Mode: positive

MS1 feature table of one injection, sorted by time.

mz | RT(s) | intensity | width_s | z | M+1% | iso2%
218.974 | 102 | 4.8e3 | 21 | - | - | -
128.019 | 102 | 2.4e4 | 53 | - | - | -
236.999 | 103 | 5.1e3 | 7 | - | - | -
255.006 | 103 | 3.7e3 | 7 | - | - | -
79.018 | 103 | 8.5e3 | 51 | - | - | -
162.007 | 103 | 5.5e3 | 23 | - | - | -
118.122 | 104 | 1.1e4 | 22 | - | - | -
255.945 | 104 | 7.3e3 | 2 | - | - | -
187.056 | 105 | 6.0e3 | 51 | - | - | -
262.166 | 105 | 5.1e3 | 4 | - | - | -
145.001 | 105 | 4.3e3 | 6 | - | - | -
518.054 | 105 | 4.3e3 | 4 | 1 | 19 | -
112.050 | 105 | 1.5e4 | 4 | - | - | -
262.163 | 105 | 5.4e3 | 3 | - | - | -
357.097 | 105 | 4.3e3 | 2 | - | - | -
667.048 | 105 | 4.0e3 | 3 | - | - | -
397.095 | 106 | 1.4e4 | 5 | 1 | 15 | -
334.029 | 106 | 1.4e4 | 4 | - | - | -
629.098 | 106 | 7.1e3 | 3 | - | - | -
293.073 | 106 | 6.8e3 | 4 | - | - | -
459.067 | 106 | 5.9e3 | 4 | 1 | 39 | 10
511.027 | 106 | 4.9e3 | 5 | 1 | 17 | -
472.098 | 106 | 4.8e3 | 4 | - | - | -
244.072 | 106 | 4.5e3 | 4 | - | - | -
275.073 | 106 | 2.0e4 | 4 | - | - | -
413.063 | 106 | 1.0e4 | 4 | 1 | 17 | -
394.090 | 106 | 3.7e3 | 3 | 2 | 41 | -
159.027 | 106 | 8.6e3 | 4 | - | - | -
476.055 | 106 | 5.3e3 | 3 | - | - | -
431.071 | 106 | 3.8e3 | 4 | 1 | 19 | -
134.117 | 107 | 1.3e4 | 8 | - | - | -
391.109 | 107 | 7.2e3 | 5 | 1 | 17 | -
185.023 | 108 | 8.5e3 | 23 | - | - | -
362.083 | 109 | 5.0e3 | 3 | - | - | -
166.070 | 109 | 4.7e3 | 3 | - | - | -
126.993 | 109 | 4.6e3 | 4 | - | - | -
297.107 | 109 | 6.1e3 | 3 | - | - | -
294.044 | 109 | 5.9e3 | 2 | - | - | -
290.945 | 110 | 7.7e3 | 6 | - | - | -
246.206 | 110 | 5.9e3 | 3 | - | - | -
192.066 | 110 | 1.6e4 | 3 | 1 | 12 | -
146.061 | 110 | 9.3e3 | 3 | - | - | -
209.090 | 110 | 7.8e3 | 3 | 1 | 16 | -
136.072 | 110 | 5.5e3 | 1 | - | - | -
236.999 | 110 | 4.2e3 | 4 | - | - | -
594.298 | 110 | 6.3e3 | 3 | 1 | 25 | -
319.635 | 110 | 6.0e3 | 2 | 2 | 31 | -
174.053 | 110 | 4.6e3 | 5 | - | - | -
139.018 | 111 | 7.3e3 | 24 | - | - | -
239.966 | 111 | 4.7e3 | 25 | 1 | 26 | -
167.012 | 111 | 9.7e3 | 22 | - | - | -
486.547 | 111 | 1.0e4 | 2 | - | - | -
353.194 | 111 | 6.3e3 | 2 | - | - | -
364.184 | 111 | 4.3e3 | 2 | - | - | -
467.574 | 112 | 9.8e3 | 2 | 1 | 20 | -
383.012 | 112 | 9.9e3 | 2 | 2 | 31 | -
374.007 | 112 | 8.7e3 | 3 | - | - | -
325.514 | 112 | 4.9e3 | 2 | - | - | -
231.026 | 112 | 3.9e3 | 2 | - | - | -
350.719 | 112 | 3.7e3 | 2 | - | - | -
278.071 | 112 | 2.0e4 | 2 | - | - | -
338.049 | 112 | 1.9e4 | 2 | 2 | 25 | -
388.007 | 112 | 1.6e4 | 3 | - | - | -
652.060 | 112 | 1.4e4 | 2 | - | - | -
330.060 | 112 | 1.2e4 | 3 | - | - | -
397.017 | 112 | 9.2e3 | 2 | - | - | -
347.044 | 112 | 9.2e3 | 2 | - | - | -
679.548 | 112 | 8.0e3 | 2 | - | - | -
672.081 | 112 | 7.3e3 | 1 | 2 | 41 | -
448.393 | 112 | 6.9e3 | 1 | - | - | -
461.039 | 112 | 5.9e3 | 2 | 3 | 63 | -
257.355 | 112 | 5.6e3 | 2 | - | - | -
269.358 | 112 | 5.5e3 | 2 | 3 | 31 | -
268.103 | 112 | 5.2e3 | 3 | - | - | -
380.020 | 112 | 4.6e3 | 2 | - | - | -
466.015 | 112 | 4.3e3 | 1 | - | - | -
364.042 | 112 | 4.2e3 | 2 | - | - | -
661.069 | 112 | 4.1e3 | 1 | - | - | -
300.679 | 112 | 4.0e3 | 2 | - | - | -
538.976 | 112 | 4.0e3 | 3 | - | - | -
473.693 | 112 | 3.9e3 | 1 | - | - | -
357.028 | 112 | 3.9e3 | 2 | - | - | -
346.536 | 113 | 1.5e4 | 2 | - | - | -
405.009 | 113 | 7.6e3 | 2 | 1 | 38 | -
466.375 | 113 | 6.0e3 | 2 | - | - | -
396.502 | 113 | 4.9e3 | 2 | - | - | -
675.100 | 113 | 4.7e3 | 2 | - | - | -
236.995 | 113 | 4.6e3 | 7 | - | - | -
540.030 | 113 | 4.2e3 | 2 | - | - | -
124.087 | 113 | 3.8e3 | 7 | - | - | -
307.063 | 113 | 2.5e4 | 2 | - | - | -
556.003 | 113 | 2.2e4 | 2 | - | - | -
335.057 | 113 | 2.0e4 | 2 | 2 | 24 | -
518.054 | 113 | 1.9e4 | 2 | 1 | 14 | -
707.048 | 113 | 1.3e4 | 3 | 1 | 21 | -
324.058 | 113 | 1.3e4 | 2 | - | - | -
363.033 | 113 | 1.0e4 | 2 | 2 | 27 | -
420.079 | 113 | 9.9e3 | 2 | - | - | -
574.010 | 113 | 7.6e3 | 2 | - | - | -
396.008 | 113 | 6.7e3 | 2 | - | - | -
135.030 | 113 | 6.3e3 | 2 | - | - | -
558.060 | 113 | 5.8e3 | 2 | - | - | -
323.038 | 113 | 5.5e3 | 2 | - | - | -
454.181 | 113 | 4.4e3 | 2 | - | - | -
441.969 | 113 | 4.0e3 | 3 | - | - | -
255.006 | 113 | 3.7e3 | 3 | - | - | -
498.557 | 113 | 2.8e4 | 2 | - | - | -
517.525 | 113 | 8.8e3 | 2 | - | - | -
490.569 | 113 | 7.7e3 | 2 | 2 | 59 | -
310.175 | 113 | 6.8e3 | 5 | - | - | -
462.001 | 113 | 6.2e3 | 2 | 2 | 40 | -
332.703 | 113 | 3.9e3 | 2 | 3 | 57 | -
499.052 | 114 | 1.4e4 | 2 | - | - | -
487.579 | 114 | 1.2e4 | 2 | 2 | 36 | -
506.550 | 114 | 7.8e3 | 3 | 1 | 35 | -
254.161 | 114 | 1.1e4 | 2 | - | - | -
91.054 | 114 | 2.2e4 | 3 | 1 | 9 | -
487.039 | 114 | 1.9e4 | 2 | - | - | -
369.113 | 114 | 1.8e4 | 2 | 1 | 20 | -
346.526 | 114 | 1.5e4 | 2 | - | - | -
131.049 | 114 | 1.4e4 | 2 | 1 | 12 | -
93.070 | 114 | 1.3e4 | 2 | - | - | -
692.044 | 114 | 1.3e4 | 2 | - | - | -
468.067 | 114 | 1.3e4 | 3 | 2 | 32 | -
188.068 | 114 | 1.1e4 | 2 | - | - | -
120.868 | 114 | 9.0e3 | 1 | - | - | -
302.001 | 114 | 8.9e3 | 3 | - | - | -
935.116 | 114 | 8.7e3 | 2 | 1 | 30 | -
204.033 | 114 | 8.5e3 | 2 | - | - | -
388.503 | 114 | 6.4e3 | 2 | 2 | 29 | -
506.014 | 114 | 6.1e3 | 2 | - | - | -
263.071 | 114 | 5.6e3 | 3 | - | - | -
453.063 | 114 | 4.8e3 | 2 | - | - | -
973.066 | 114 | 4.7e3 | 2 | - | - | -
245.058 | 114 | 4.1e3 | 2 | - | - | -
102.046 | 114 | 2.2e4 | 3 | - | - | -
119.072 | 114 | 1.6e4 | 2 | - | - | -
267.029 | 114 | 1.2e4 | 3 | - | - | -
77.038 | 114 | 1.1e4 | 3 | - | - | -
333.991 | 114 | 7.5e3 | 3 | - | - | -
542.800 | 114 | 6.5e3 | 2 | 2 | 60 | -
117.057 | 114 | 5.9e3 | 3 | - | - | -
486.283 | 114 | 5.0e3 | 3 | 2 | 58 | -
553.790 | 114 | 4.3e3 | 2 | - | - | -
397.510 | 114 | 3.9e3 | 4 | - | - | -
588.058 | 115 | 6.1e3 | 2 | - | - | -
339.067 | 115 | 6.1e3 | 3 | - | - | -
529.235 | 115 | 4.1e3 | 3 | - | - | -
439.598 | 115 | 1.6e4 | 2 | - | - | -
294.536 | 115 | 1.5e4 | 3 | - | - | -
491.586 | 115 | 9.7e3 | 2 | 2 | 36 | -
510.559 | 115 | 5.9e3 | 2 | 2 | 34 | -
466.567 | 115 | 4.2e3 | 2 | 2 | 70 | -
580.605 | 115 | 4.0e3 | 2 | - | - | -
314.048 | 115 | 1.7e4 | 2 | - | - | -
438.089 | 115 | 9.2e3 | 2 | - | - | -
458.575 | 115 | 7.8e3 | 2 | - | - | -
323.052 | 115 | 5.5e3 | 1 | - | - | -
153.059 | 115 | 5.3e3 | 2 | - | - | -
362.007 | 115 | 4.0e3 | 3 | - | - | -
314.546 | 115 | 3.8e3 | 2 | - | - | -
476.038 | 116 | 1.6e4 | 2 | - | - | -
315.053 | 116 | 9.3e3 | 3 | 2 | 28 | -
447.057 | 116 | 8.3e3 | 2 | - | - | -
348.070 | 116 | 5.2e3 | 3 | - | - | -
428.082 | 116 | 4.0e3 | 2 | - | - | -
298.114 | 116 | 1.6e4 | 2 | 1 | 16 | -
485.084 | 116 | 9.3e3 | 3 | - | - | -
357.249 | 116 | 6.6e3 | 2 | - | - | -
440.094 | 116 | 8.7e3 | 3 | - | - | -
244.165 | 116 | 8.1e3 | 2 | - | - | -
549.279 | 116 | 7.9e3 | 2 | - | - | -
449.732 | 116 | 4.4e3 | 2 | - | - | -
438.744 | 116 | 4.2e3 | 2 | 3 | 42 | -
243.047 | 116 | 4.1e3 | 2 | - | - | -
440.970 | 117 | 1.8e4 | 2 | - | - | -
587.617 | 117 | 1.3e4 | 2 | 3 | 85 | -
441.218 | 117 | 1.3e4 | 2 | - | - | -
450.456 | 117 | 8.6e3 | 2 | - | - | -
308.687 | 117 | 7.3e3 | 2 | - | - | -
450.707 | 117 | 6.9e3 | 2 | - | - | -
600.267 | 117 | 4.2e3 | 2 | - | - | -
450.952 | 117 | 4.0e3 | 2 | - | - | -
385.715 | 117 | 3.7e3 | 2 | - | - | -
459.599 | 117 | 9.0e3 | 1 | 2 | 39 | -
167.549 | 117 | 3.8e3 | 29 | - | - | -
285.169 | 117 | 3.7e3 | 2 | - | - | -
350.217 | 117 | 8.7e3 | 2 | 1 | 24 | -
240.102 | 118 | 2.4e4 | 2 | - | - | -
398.177 | 118 | 1.2e4 | 2 | 1 | 15 | -
751.382 | 118 | 8.2e3 | 2 | - | - | -
262.083 | 118 | 6.7e3 | 2 | - | - | -
451.602 | 118 | 5.4e3 | 1 | - | - | -
387.187 | 118 | 5.0e3 | 1 | - | - | -
447.552 | 118 | 3.7e3 | 3 | - | - | -
241.102 | 118 | 3.7e3 | 2 | - | - | -
488.234 | 118 | 2.5e4 | 2 | 1 | 21 | -
346.965 | 118 | 3.9e3 | 2 | - | - | -
574.128 | 118 | 1.9e4 | 2 | 1 | 21 | -
306.541 | 118 | 9.0e3 | 2 | - | - | -
299.083 | 118 | 5.4e3 | 2 | - | - | -
126.991 | 118 | 4.8e3 | 6 | - | - | -
305.086 | 119 | 1.6e4 | 2 | 1 | 17 | -
328.697 | 119 | 1.0e4 | 2 | 2 | 32 | -
590.125 | 119 | 4.2e3 | 2 | - | - | -
509.220 | 119 | 1.0e4 | 2 | 2 | 44 | -
368.721 | 119 | 7.7e3 | 2 | 2 | 42 | -
487.243 | 119 | 5.5e3 | 2 | - | - | -
408.220 | 119 | 3.9e3 | 2 | - | - | -
368.972 | 119 | 6.2e3 | 3 | - | - | -
266.160 | 119 | 4.4e3 | 2 | - | - | -
295.177 | 119 | 4.0e3 | 2 | - | - | -
237.087 | 120 | 1.0e4 | 2 | - | - | -
165.045 | 120 | 6.4e3 | 4 | - | - | -
364.873 | 120 | 1.8e4 | 2 | 3 | 54 | -
706.364 | 121 | 5.3e3 | 2 | - | - | -
202.013 | 121 | 5.2e3 | 40 | - | - | -
558.106 | 121 | 4.0e3 | 3 | 3 | 52 | -
198.939 | 121 | 2.1e4 | 1 | - | - | -
188.918 | 121 | 1.5e4 | 2 | - | - | -
77.037 | 121 | 1.3e4 | 1 | - | - | -
350.833 | 121 | 1.1e4 | 2 | - | - | -
100.110 | 121 | 9.5e3 | 2 | - | - | -
231.907 | 121 | 9.1e3 | 29 | - | - | -
558.277 | 121 | 6.1e3 | 1 | - | - | -
400.235 | 121 | 3.9e3 | 3 | - | - | -
218.977 | 121 | 5.1e3 | 3 | - | - | -
370.730 | 122 | 9.1e3 | 2 | 2 | 49 | -
257.975 | 122 | 6.7e3 | 6 | - | - | -
532.264 | 122 | 4.8e3 | 2 | - | - | -
427.226 | 122 | 1.8e4 | 3 | - | - | -
218.151 | 122 | 7.1e3 | 11 | - | - | -
316.177 | 122 | 4.0e3 | 2 | 2 | 45 | -
348.102 | 122 | 3.7e3 | 2 | - | - | -
236.070 | 123 | 8.5e3 | 17 | - | - | -
137.046 | 123 | 1.3e4 | 2 | - | - | -
195.965 | 123 | 3.8e3 | 3 | - | - | -
273.058 | 123 | 1.7e4 | 2 | - | - | -
239.969 | 123 | 5.6e3 | 2 | - | - | -
236.995 | 124 | 4.7e3 | 3 | - | - | -
295.129 | 124 | 1.8e4 | 2 | - | - | -
358.694 | 124 | 6.3e3 | 2 | - | - | -
572.770 | 124 | 4.0e3 | 3 | - | - | -
391.186 | 124 | 6.0e3 | 2 | 2 | 40 | -
360.204 | 125 | 5.1e3 | 3 | - | - | -
679.282 | 125 | 3.9e3 | 2 | - | - | -
318.167 | 125 | 1.3e4 | 2 | 2 | 34 | -
513.095 | 125 | 5.5e3 | 2 | - | - | -
525.248 | 125 | 5.2e3 | 2 | 1 | 25 | -
185.023 | 125 | 7.8e3 | 15 | - | - | -
387.669 | 126 | 4.3e3 | 2 | 2 | 39 | -
397.241 | 126 | 8.5e3 | 2 | - | - | -
396.996 | 126 | 9.0e3 | 2 | 2 | 41 | -
317.799 | 126 | 5.7e3 | 2 | - | - | -
317.998 | 126 | 5.0e3 | 2 | - | - | -
383.022 | 126 | 4.3e3 | 2 | - | - | -
348.171 | 127 | 3.9e3 | 2 | - | - | -
220.117 | 127 | 1.9e4 | 2 | - | - | -
295.526 | 127 | 7.1e3 | 2 | 3 | 54 | -
242.100 | 127 | 7.0e3 | 2 | - | - | -
442.783 | 127 | 3.9e3 | 2 | 2 | 56 | -
449.209 | 127 | 5.9e3 | 2 | - | - | -
352.148 | 127 | 5.3e3 | 2 | - | - | -
147.034 | 127 | 3.8e3 | 7 | - | - | -
488.273 | 128 | 5.9e3 | 2 | - | - | -
497.113 | 128 | 3.8e3 | 3 | 2 | 35 | -
334.112 | 128 | 8.4e3 | 2 | - | - | -
180.088 | 128 | 5.1e3 | 2 | - | - | -
422.062 | 128 | 3.8e3 | 2 | - | - | -
300.691 | 128 | 6.7e3 | 2 | 2 | 35 | -
409.169 | 128 | 6.5e3 | 2 | 2 | 36 | -
406.095 | 128 | 4.5e3 | 2 | - | - | -
460.193 | 128 | 4.3e3 | 2 | - | - | -
430.266 | 128 | 3.8e3 | 2 | - | - | -
424.195 | 129 | 2.1e4 | 2 | 2 | 39 | -
129.979 | 129 | 4.5e3 | 24 | - | - | -
803.410 | 129 | 4.3e3 | 2 | 1 | 39 | -
461.249 | 129 | 4.3e3 | 2 | - | - | -
201.123 | 129 | 6.4e3 | 3 | - | - | -
351.564 | 129 | 4.8e3 | 2 | - | - | -
336.154 | 129 | 3.7e3 | 2 | - | - | -
438.859 | 130 | 4.8e3 | 2 | 3 | 62 | -
169.045 | 130 | 4.6e3 | 16 | - | - | -
635.804 | 130 | 1.8e4 | 2 | 2 | 57 | -
646.794 | 130 | 8.0e3 | 2 | 2 | 55 | -
424.539 | 130 | 6.7e3 | 2 | - | - | -
416.878 | 130 | 6.3e3 | 2 | 3 | 57 | -
625.310 | 130 | 4.6e3 | 2 | - | - | -
147.038 | 130 | 3.7e3 | 3 | - | - | -
255.945 | 130 | 1.2e4 | 6 | - | - | -
232.154 | 130 | 8.0e3 | 2 | - | - | -
218.151 | 131 | 7.1e3 | 4 | - | - | -
126.990 | 131 | 5.2e3 | 9 | - | - | -
408.881 | 131 | 1.2e4 | 2 | 3 | 73 | -
118.122 | 131 | 7.6e3 | 21 | - | - | -
126.994 | 131 | 6.0e3 | 2 | - | - | -
457.537 | 131 | 5.6e3 | 2 | 3 | 55 | -
343.127 | 132 | 5.5e3 | 2 | - | - | -
126.102 | 132 | 4.3e3 | 38 | - | - | -
475.599 | 132 | 4.2e3 | 3 | 3 | 75 | -
482.699 | 132 | 3.9e3 | 2 | - | - | -
445.870 | 133 | 6.2e3 | 2 | - | - | -
70.013 | 133 | 5.9e3 | 41 | - | - | -
432.700 | 133 | 5.5e3 | 2 | - | - | -
646.322 | 133 | 5.5e3 | 3 | 2 | 77 | -
657.309 | 133 | 4.2e3 | 2 | 2 | 68 | -
668.300 | 133 | 4.0e3 | 2 | - | - | -
334.160 | 133 | 7.2e3 | 2 | - | - | -
173.080 | 133 | 4.1e3 | 2 | - | - | -
543.273 | 133 | 4.0e3 | 2 | 1 | 41 | -
446.260 | 133 | 6.7e3 | 2 | 1 | 40 | -
729.406 | 134 | 1.1e4 | 2 | 1 | 36 | -
356.208 | 134 | 6.4e3 | 2 | 2 | 33 | -
213.159 | 134 | 5.3e3 | 2 | - | - | -
517.260 | 134 | 2.4e4 | 2 | 1 | 22 | -
472.755 | 134 | 1.9e4 | 2 | 2 | 54 | -
384.184 | 134 | 1.8e4 | 2 | 2 | 36 | -
729.414 | 134 | 1.2e4 | 3 | 1 | 33 | -
256.459 | 134 | 8.6e3 | 2 | - | - | -
527.257 | 134 | 6.4e3 | 2 | - | - | -
236.999 | 134 | 5.1e3 | 10 | - | - | -
165.047 | 134 | 7.1e3 | 32 | - | - | -
630.341 | 134 | 7.1e3 | 2 | 1 | 32 | -
272.936 | 134 | 6.9e3 | 3 | - | - | -
257.975 | 134 | 6.5e3 | 21 | - | - | -
169.045 | 134 | 4.7e3 | 32 | - | - | -
218.974 | 135 | 5.0e3 | 13 | - | - | -
185.023 | 135 | 7.8e3 | 23 | - | - | -
420.256 | 135 | 3.7e3 | 2 | - | - | -
147.034 | 135 | 3.7e3 | 6 | - | - | -
142.977 | 135 | 2.8e4 | 24 | - | - | -
266.648 | 135 | 8.4e3 | 2 | - | - | -
218.151 | 135 | 7.7e3 | 22 | 1 | 12 | -
403.874 | 135 | 7.1e3 | 2 | 3 | 55 | -
270.191 | 135 | 6.0e3 | 3 | - | - | -
586.338 | 136 | 1.3e4 | 2 | 2 | 64 | -
480.261 | 136 | 7.9e3 | 2 | 2 | 51 | -
390.212 | 136 | 5.6e3 | 2 | - | - | -
536.801 | 136 | 5.2e3 | 2 | - | - | -
532.284 | 136 | 5.1e3 | 2 | 1 | 31 | -
229.152 | 136 | 2.0e4 | 3 | - | - | -
378.731 | 136 | 4.3e3 | 2 | 2 | 57 | -
295.525 | 136 | 4.0e3 | 2 | - | - | -
476.760 | 136 | 1.2e4 | 1 | 2 | 45 | -
449.727 | 136 | 4.9e3 | 2 | - | - | -
318.510 | 136 | 4.3e3 | 2 | - | - | -
255.942 | 137 | 1.3e4 | 6 | - | - | -
462.216 | 137 | 5.3e3 | 2 | 3 | 63 | -
460.718 | 137 | 5.2e3 | 3 | - | - | -
181.072 | 137 | 8.4e3 | 2 | - | - | -
340.683 | 137 | 1.5e4 | 3 | 2 | 37 | -
359.659 | 137 | 5.1e3 | 2 | - | - | -
529.288 | 137 | 4.2e3 | 2 | - | - | -
560.773 | 137 | 3.8e3 | 2 | - | - | -
446.260 | 138 | 9.5e3 | 4 | 2 | 34 | -
636.295 | 138 | 6.0e3 | 2 | 2 | 46 | -
424.254 | 138 | 4.7e3 | 3 | 3 | 65 | -
647.285 | 138 | 4.2e3 | 2 | 2 | 70 | -
320.077 | 138 | 2.0e4 | 2 | 1 | 14 | -
239.149 | 138 | 1.3e4 | 2 | - | - | -
360.017 | 138 | 1.0e4 | 2 | 1 | 14 | 41
392.707 | 138 | 4.3e3 | 2 | - | - | -
273.951 | 138 | 8.0e3 | 6 | - | - | -
392.954 | 138 | 3.7e3 | 2 | - | - | -
139.017 | 138 | 9.6e3 | 218 | - | - | -
494.008 | 138 | 5.5e3 | 2 | - | - | -
494.259 | 138 | 5.4e3 | 2 | 2 | 32 | -
126.991 | 139 | 5.6e3 | 19 | - | - | -
230.138 | 139 | 5.4e3 | 3 | - | - | -
393.967 | 139 | 4.5e3 | 3 | - | - | -
394.221 | 139 | 4.4e3 | 2 | - | - | -
448.488 | 139 | 5.3e3 | 2 | - | - | -
524.965 | 139 | 4.0e3 | 3 | - | - | -
453.582 | 139 | 3.7e3 | 2 | 3 | 59 | -
447.992 | 139 | 1.4e4 | 2 | - | - | -
448.241 | 139 | 1.3e4 | 2 | - | - | -
348.177 | 139 | 9.8e3 | 2 | 1 | 19 | -
589.299 | 139 | 5.0e3 | 2 | 2 | 64 | -
615.327 | 139 | 4.8e3 | 2 | - | - | -
525.939 | 139 | 4.6e3 | 2 | - | - | -
346.222 | 140 | 1.7e4 | 2 | 1 | 19 | -
243.685 | 140 | 1.3e4 | 2 | - | - | -
596.986 | 140 | 7.3e3 | 2 | 3 | 108 | -
615.126 | 140 | 4.7e3 | 2 | - | - | -
302.197 | 140 | 4.1e3 | 4 | - | - | -
132.081 | 140 | 2.7e4 | 2 | 1 | 11 | -
142.065 | 140 | 1.8e4 | 2 | - | - | -
227.078 | 140 | 1.7e4 | 2 | - | - | -
243.044 | 140 | 1.1e4 | 3 | - | - | -
306.039 | 140 | 1.0e4 | 2 | - | - | -
373.000 | 140 | 7.4e3 | 2 | - | - | -
302.079 | 140 | 4.6e3 | 3 | - | - | -
115.055 | 140 | 2.6e4 | 2 | 1 | 14 | -
289.049 | 140 | 2.3e4 | 3 | 1 | 17 | -
130.064 | 140 | 1.8e4 | 2 | 1 | 12 | -
160.075 | 140 | 8.2e3 | 2 | - | - | -
178.132 | 140 | 7.3e3 | 2 | - | - | -
284.071 | 140 | 7.0e3 | 3 | - | - | -
622.323 | 140 | 6.4e3 | 3 | - | - | -
447.132 | 140 | 6.4e3 | 2 | - | - | -
